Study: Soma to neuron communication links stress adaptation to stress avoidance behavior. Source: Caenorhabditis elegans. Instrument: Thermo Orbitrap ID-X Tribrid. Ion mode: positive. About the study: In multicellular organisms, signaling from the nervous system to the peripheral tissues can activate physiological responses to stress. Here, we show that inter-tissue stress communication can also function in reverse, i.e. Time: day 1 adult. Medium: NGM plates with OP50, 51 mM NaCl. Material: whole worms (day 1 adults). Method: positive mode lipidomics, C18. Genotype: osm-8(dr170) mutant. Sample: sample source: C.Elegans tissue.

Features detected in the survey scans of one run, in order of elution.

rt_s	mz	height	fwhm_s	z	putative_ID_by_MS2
682	746.569	1.4e7	11	1	C41H80NO8P [M+H]+
682	806.567	3.6e6	12	1
691	716.523	2.3e6	9	1	PE 34:2, C39H74NO8P [M+H]+
693	728.523	1.4e6	11	1
694	758.569	4.9e7	9	1	C42H81NO8P+
694	780.551	3.0e6	9	1	C42H80NO8P [M+Na]+
694	816.623	1.6e6	9	1
697	740.523	1.2e6	9	1	C41H75NO8P+
702	766.538	1.8e6	9	1	PE 38:5, C43H76NO8P [M+H]+
705	796.585	9.2e6	11	1	C45H83NO8P+
705	778.538	1.7e6	8	1	C44H77NO8P+
705	547.399	1.1e6	8	1
707	834.601	1.8e6	11	1	C48H85NO8P+
710	753.613	1.7e8	11	1
710	775.595	5.7e6	14	1
710	808.585	4.6e6	11	1
711	752.607	1.1e7	11	-
711	753.568	1.2e6	11	1
713	811.666	3.2e6	14	1	SM 42:3;O2, C47H91N2O6P [M+H]+
719	716.523	3.2e6	8	1	PE 34:2, C39H74NO8P [M+H]+
722	810.600	1.6e7	12	1	C46H84NO8P [M+H]+
722	832.583	1.0e6	12	1	C46H84NO8P [M+Na]+
723	822.600	1.2e7	9	1	C47H85NO8P+
725	742.538	6.3e6	11	1	PE 36:3, C41H76NO8P [M+H]+
726	704.523	1.5e6	12	1	PE 33:1, C38H74NO8P [M+H]+
728	734.569	1.8e6	11	1
737	746.569	4.7e6	11	1	C41H80NO8P [M+H]+
738	716.522	4.6e6	9	1	PE 34:2, C39H74NO8P [M+H]+
741	772.585	9.7e7	11	1	C43H82NO8P [M+H]+
741	794.567	5.1e6	12	1
741	830.638	3.6e6	11	1
749	754.538	1.7e6	9	1	C42H77NO8P+
754	766.538	1.1e7	11	1	PE 38:5, C43H76NO8P [M+H]+
755	711.566	1.6e6	9	1
763	822.600	9.6e6	11	1	C47H85NO8P+
764	768.554	1.4e6	11	1
772	730.538	4.2e6	9	1	PE 35:2, C40H76NO8P [M+H]+
772	810.601	1.4e6	9	1	C46H84NO8P [M+H]+
783	704.522	3.9e6	9	1
783	820.582	1.4e6	11	1	C45H84NNaO8P+
784	798.600	2.5e7	11	1	C45H85NO8P+
784	856.653	1.2e6	9	1
787	760.585	1.6e7	12	1	C42H82NO8P [M+H]+
787	730.538	7.9e6	9	1	PE 35:2, C40H76NO8P [M+H]+
790	786.600	6.9e7	11	1	PC 36:2, C44H84NO8P [M+H]+
790	844.653	3.2e6	9	1
790	794.590	1.4e6	9	1	PG 36:1, C42H81O10P [M+NH4]+
792	808.582	3.5e6	12	1	C44H84NNaO8P+
798	742.538	1.3e6	11	1	PE 36:3, C41H76NO8P [M+H]+
807	780.554	9.8e5	9	1	PE 39:5, C44H78NO8P [M+H]+
815	756.554	1.0e6	11	1	C42H79NO8P+
816	768.554	1.4e6	9	1
818	760.585	1.6e6	11	1	PC 34:1, C42H82NO8P [M+H]+
819	812.616	4.6e6	11	1	C46H87NO8P+
821	436.342	1.2e6	55	1	C26H46NO4+
825	824.616	1.0e7	11	1	C47H86NO8P [M+H]+
827	750.543	4.7e6	9	1	C43H77NO7P+
828	756.554	2.0e6	9	1	PE 37:3, C42H78NO8P [M+H]+
833	718.538	6.2e6	14	1	PE 34:1, C39H76NO8P [M+H]+
834	744.553	1.2e7	9	1
834	748.585	1.6e6	9	1	C41H82NO8P [M+H]+
837	774.600	9.2e6	12	1
845	786.600	3.9e7	11	1	C44H85NO8P+
845	808.582	2.3e6	9	1
845	844.654	1.3e6	8	1
850	1449.047	1.1e6	8	1
851	1383.953	2.4e6	12	-
851	726.543	1.0e6	8	-	C41H77NO7P+
853	750.558	6.8e7	11	1
853	685.435	5.5e6	12	1
853	768.553	4.6e6	9	1
853	780.569	3.2e6	12	1
853	1398.989	2.9e6	11	1
853	1347.882	1.7e6	11	1
853	680.513	1.7e6	9	-
853	680.441	1.6e6	9	-
853	663.416	1.5e6	9	-
854	680.480	2.9e8	8	1
854	663.454	2.6e8	9	1
854	1342.926	8.1e7	8	1
854	764.574	4.2e7	11	1
854	706.496	4.1e7	8	1
854	708.512	4.1e7	12	1
854	1370.958	2.9e7	9	1
854	1413.004	1.6e7	9	1
854	721.507	8.7e6	15	1
854	736.543	6.7e6	12	1
854	1427.020	5.9e6	9	1
854	734.527	2.4e6	6	1
854	607.390	1.7e6	8	1
854	1368.942	1.6e6	8	1
854	1325.901	1.5e6	6	1
854	720.511	1.5e6	8	-
854	794.585	1.4e6	12	1
856	775.632	1.5e7	9	1
856	800.616	7.8e6	14	1	C45H86NO8P [M+H]+
856	1384.957	2.4e6	12	1
856	722.527	1.4e6	12	-
857	718.538	4.1e6	9	1	PE 34:1, C39H76NO8P [M+H]+
857	741.577	1.3e6	11	1
862	686.629	5.3e6	8	1
862	641.571	4.5e6	9	1	C39H77O6+
862	658.598	1.4e6	8	1
862	663.553	1.2e6	8	1
863	699.624	1.3e6	8	1
865	782.570	1.1e6	17	1
866	658.540	2.2e6	9	1	C41H72NO5+
868	812.616	1.2e6	27	1	PC 38:3, C46H86NO8P [M+H]+
871	744.553	6.7e6	9	1
872	706.538	1.2e6	9	1	PE 33:0, C38H76NO8P [M+H]+
874	436.342	1.4e6	21	1
875	732.553	7.2e6	9	1	PE 35:1, C40H78NO8P [M+H]+
875	807.658	4.5e6	9	1	C44H92N2O8P+
882	744.554	6.2e6	8	1
882	752.558	1.7e6	9	1	C43H79NO7P+
885	800.616	9.6e7	9	1	C45H86NO8P [M+H]+
885	774.600	5.8e6	11	1
885	822.598	4.4e6	9	1	C45H86NNaO8P+
885	858.669	4.2e6	9	1
892	716.559	1.5e6	12	1	C40H79NO7P+
895	672.577	5.4e6	8	1	C39H78NO7+
895	700.608	5.0e6	8	1
895	713.604	1.9e6	8	1
895	677.532	1.1e6	8	1
895	742.655	9.4e5	8	1	C44H88NO7+
897	732.554	3.7e6	11	1	PE 35:1, C40H78NO8P [M+H]+
897	790.596	1.4e6	8	1
897	794.569	1.3e6	8	1	PE 40:5, C45H80NO8P [M+H]+
897	778.595	9.7e5	8	1
900	728.559	3.2e6	9	1	C41H78NO7P [M+H]+
903	770.569	2.1e6	8	1	C43H81NO8P+
903	754.574	1.3e6	8	1	C43H81NO7P+
904	826.632	3.5e6	8	1	C47H88NO8P [M+H]+
904	759.637	3.1e6	9	1	SM 38:1;O2, C43H87N2O6P [M+H]+
906	814.632	3.3e6	8	1	C46H88NO8P [M+H]+
906	702.543	1.5e6	9	1	C39H77NO7P+
910	752.559	3.2e6	8	1
912	742.575	2.9e6	9	1	C42H81NO7P+
914	772.625	1.9e6	11	1	PC O-36:2, C44H86NO7P [M+H]+
915	730.575	3.7e6	8	1
917	789.648	3.4e7	9	1
917	758.569	1.4e7	9	1
917	814.632	3.3e6	9	-	C46H88NO8P [M+H]+
917	811.630	1.1e6	11	1
918	732.554	7.1e6	9	1	PE 35:1, C40H78NO8P [M+H]+
918	846.669	1.0e6	8	1
920	788.616	1.4e7	9	1	PC 36:1, C44H86NO8P [M+H]+
924	704.559	3.6e6	8	1	C39H79NO7P+
927	728.558	1.4e7	8	1	C41H79NO7P+
930	804.656	2.6e6	8	1	C45H90NO10+
930	754.574	1.5e6	8	1	C43H81NO7P+
932	821.674	1.2e6	8	1	C45H94N2O8P+
932	690.543	1.2e6	9	1	C38H76NO7P [M+H]+
936	815.635	1.6e6	17	-
938	747.601	9.7e5	9	1	C41H83N2O7P [M+H]+
944	672.556	1.6e6	9	1	DG 39:6, C42H70O5 [M+NH4]+
944	772.585	1.1e6	8	1	C43H83NO8P+
945	730.574	2.3e7	8	1
945	752.556	9.5e5	8	1
947	692.559	1.2e6	8	1	C38H78NO7P [M+H]+
949	746.569	1.3e7	9	1	C41H81NO8P+
950	716.559	4.8e6	8	1	C40H79NO7P+
950	803.663	1.1e6	9	1
952	754.574	3.8e6	8	1	C43H81NO7P+
952	776.616	1.4e6	9	1	C43H87NO8P+
953	787.640	1.6e6	8	1
955	814.631	2.2e7	8	1	C46H88NO8P [M+H]+
955	836.613	1.2e6	9	1
955	872.685	9.6e5	8	1
956	773.653	1.8e7	9	1	C44H90N2O6P+
956	795.635	1.1e6	8	1
959	714.624	1.1e6	8	1	C42H84NO7+
962	744.590	1.2e6	8	1	C42H83NO7P+
965	808.627	1.0e6	11	1
967	786.645	1.3e7	8	1	C45H88NO9+
967	803.663	7.1e6	9	1
967	718.575	5.4e6	9	1	C40H81NO7P+
967	714.660	3.2e6	6	1
967	669.603	2.4e6	6	1	C41H81O6+
967	742.575	2.3e6	9	1	C42H81NO7P+
967	727.656	1.6e6	6	1
967	768.634	1.2e6	8	1	C45H85NO8 [M+H]+
967	686.629	9.4e5	6	1
968	716.559	6.4e6	8	1	C40H79NO7P+
970	756.590	2.5e6	8	1	C43H83NO7P+
973	660.556	4.6e6	8	1	DG 38:5, C41H70O5 [M+NH4]+
973	731.606	1.9e6	8	1	C41H84N2O6P+
973	688.587	1.2e6	8	1	C43H78NO5+
973	665.511	1.1e6	8	1
974	741.554	1.1e6	6	1
979	835.690	3.7e6	9	1	C46H96N2O8P+
979	772.585	3.6e6	11	1	PE 38:2, C43H82NO8P [M+H]+
980	744.590	1.9e7	8	1	C42H83NO7P+
980	605.584	5.4e6	6	1
980	679.431	2.5e6	8	1
980	828.647	2.1e6	9	1	C47H91NO8P+
980	724.488	1.5e6	6	1
980	610.540	1.4e6	8	1
980	633.616	1.1e6	6	1
984	718.574	1.6e7	8	1
